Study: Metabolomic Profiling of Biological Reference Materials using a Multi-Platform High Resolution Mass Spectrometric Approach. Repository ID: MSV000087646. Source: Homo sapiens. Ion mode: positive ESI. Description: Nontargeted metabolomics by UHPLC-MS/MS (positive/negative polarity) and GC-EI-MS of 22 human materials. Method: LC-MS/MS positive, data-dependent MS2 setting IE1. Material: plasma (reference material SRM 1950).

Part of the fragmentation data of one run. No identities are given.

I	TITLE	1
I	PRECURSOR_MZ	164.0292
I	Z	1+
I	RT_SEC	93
mz	Intensity
62.9819	54
120.0031	100
164.0293	65
END

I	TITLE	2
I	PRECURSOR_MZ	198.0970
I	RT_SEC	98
mz	Intensity
137.0688	5
138.0526	90
153.0635	100
155.0791	39
180.0741	5
181.0583	69
END

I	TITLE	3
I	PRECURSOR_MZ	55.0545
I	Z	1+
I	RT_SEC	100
mz	Intensity
51.0232	3
53.0025	17
53.0389	42
55.0546	100
END

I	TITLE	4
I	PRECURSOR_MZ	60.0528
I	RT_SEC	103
mz	Intensity
54.0058	1
60.0527	100
END

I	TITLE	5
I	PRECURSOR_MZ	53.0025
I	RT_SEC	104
mz	Intensity
50.0155	1
51.0233	1
53.0026	100
END

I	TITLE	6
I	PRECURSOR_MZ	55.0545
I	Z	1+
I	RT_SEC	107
mz	Intensity
53.0026	15
53.0389	36
55.0546	100
END

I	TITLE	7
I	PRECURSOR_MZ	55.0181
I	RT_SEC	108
mz	Intensity
51.0233	4
53.0026	46
53.0389	100
55.0182	27
END

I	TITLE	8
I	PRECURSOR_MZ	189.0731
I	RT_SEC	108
mz	Intensity
86.0600	38
130.0502	3
130.0862	3
189.0731	100
END

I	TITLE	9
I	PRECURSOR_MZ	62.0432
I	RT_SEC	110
mz	Intensity
62.0369	66
62.0432	100
END

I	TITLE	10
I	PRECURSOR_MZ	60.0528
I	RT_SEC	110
mz	Intensity
54.0059	1
60.0528	100
END

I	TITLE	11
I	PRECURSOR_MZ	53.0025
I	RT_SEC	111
mz	Intensity
51.0233	1
53.0026	100
END

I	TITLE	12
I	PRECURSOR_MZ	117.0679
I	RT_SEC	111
mz	Intensity
70.0652	27
71.0685	100
END

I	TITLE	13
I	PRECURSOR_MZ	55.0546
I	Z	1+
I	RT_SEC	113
mz	Intensity
51.0233	2
53.0026	15
53.0137	2
53.0389	37
55.0546	100
END

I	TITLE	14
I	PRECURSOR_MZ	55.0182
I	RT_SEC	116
mz	Intensity
51.0233	4
53.0026	45
53.0389	100
55.0182	33
END

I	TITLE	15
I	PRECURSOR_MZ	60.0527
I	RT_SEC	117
mz	Intensity
54.0059	1
60.0527	100
END

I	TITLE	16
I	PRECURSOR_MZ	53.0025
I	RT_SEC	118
mz	Intensity
50.0155	1
53.0026	100
END

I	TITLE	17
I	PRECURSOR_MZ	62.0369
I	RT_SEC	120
mz	Intensity
50.5519	2
62.0369	100
END

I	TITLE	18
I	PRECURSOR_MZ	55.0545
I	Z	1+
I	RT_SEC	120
mz	Intensity
53.0026	14
53.0390	34
55.0546	100
END

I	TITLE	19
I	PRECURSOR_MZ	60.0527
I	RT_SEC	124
mz	Intensity
54.0059	1
60.0528	100
END

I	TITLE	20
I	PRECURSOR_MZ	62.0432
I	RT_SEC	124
mz	Intensity
57.3600	1
62.0432	100
END

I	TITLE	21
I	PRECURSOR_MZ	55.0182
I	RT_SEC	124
mz	Intensity
51.0233	4
53.0026	45
53.0389	100
55.0182	31
END

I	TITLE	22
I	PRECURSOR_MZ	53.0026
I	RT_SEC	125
mz	Intensity
51.0233	1
53.0026	100
END

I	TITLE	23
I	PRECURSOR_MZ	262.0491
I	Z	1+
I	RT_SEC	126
mz	Intensity
59.0884	4
116.0530	8
185.1674	5
187.1688	5
210.9844	6
223.2115	6
234.0010	100
252.0108	32
END

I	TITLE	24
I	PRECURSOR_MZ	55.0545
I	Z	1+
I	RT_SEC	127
mz	Intensity
51.0234	2
53.0026	17
53.0389	38
55.0546	100
END

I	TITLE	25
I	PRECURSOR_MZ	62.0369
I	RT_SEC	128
mz	Intensity
59.6933	2
62.0369	100
END

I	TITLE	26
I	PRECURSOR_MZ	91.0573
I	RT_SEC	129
mz	Intensity
65.0387	4
72.9371	100
73.0468	28
79.0210	8
81.0003	6
91.0579	98
END

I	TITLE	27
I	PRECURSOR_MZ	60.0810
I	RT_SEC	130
mz	Intensity
54.0059	3
60.0810	100
END

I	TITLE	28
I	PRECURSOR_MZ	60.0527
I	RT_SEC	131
mz	Intensity
54.0059	1
60.0527	100
END

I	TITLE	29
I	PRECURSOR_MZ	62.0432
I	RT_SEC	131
mz	Intensity
54.5161	1
58.4778	1
62.0432	100
END

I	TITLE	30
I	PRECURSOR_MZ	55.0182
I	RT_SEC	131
mz	Intensity
53.0026	39
53.0389	100
55.0182	28
END

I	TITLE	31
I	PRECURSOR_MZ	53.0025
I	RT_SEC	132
mz	Intensity
53.0026	100
53.0389	12
END

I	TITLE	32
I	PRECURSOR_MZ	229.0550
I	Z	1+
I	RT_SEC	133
mz	Intensity
116.9663	12
144.9610	100
150.9200	6
187.0075	25
END

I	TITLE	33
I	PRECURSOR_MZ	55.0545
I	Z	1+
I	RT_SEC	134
mz	Intensity
51.0232	2
53.0026	14
53.0389	36
55.0545	100
END

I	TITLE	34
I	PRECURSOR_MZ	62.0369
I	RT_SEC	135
mz	Intensity
58.9936	2
62.0369	100
END

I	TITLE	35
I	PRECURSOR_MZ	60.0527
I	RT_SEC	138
mz	Intensity
54.0058	1
60.0528	100
END

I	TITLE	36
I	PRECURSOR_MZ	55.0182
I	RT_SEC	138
mz	Intensity
51.0234	4
53.0026	47
53.0389	100
55.0182	35
END

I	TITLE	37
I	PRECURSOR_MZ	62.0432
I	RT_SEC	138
mz	Intensity
54.6722	1
62.0432	100
END

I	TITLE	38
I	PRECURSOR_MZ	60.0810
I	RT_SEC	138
mz	Intensity
54.0061	2
60.0810	100
END

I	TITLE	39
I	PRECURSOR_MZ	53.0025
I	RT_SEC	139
mz	Intensity
53.0026	100
53.0389	12
END

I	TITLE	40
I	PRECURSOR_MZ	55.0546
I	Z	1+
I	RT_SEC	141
mz	Intensity
51.0233	2
53.0026	16
53.0389	34
55.0546	100
END
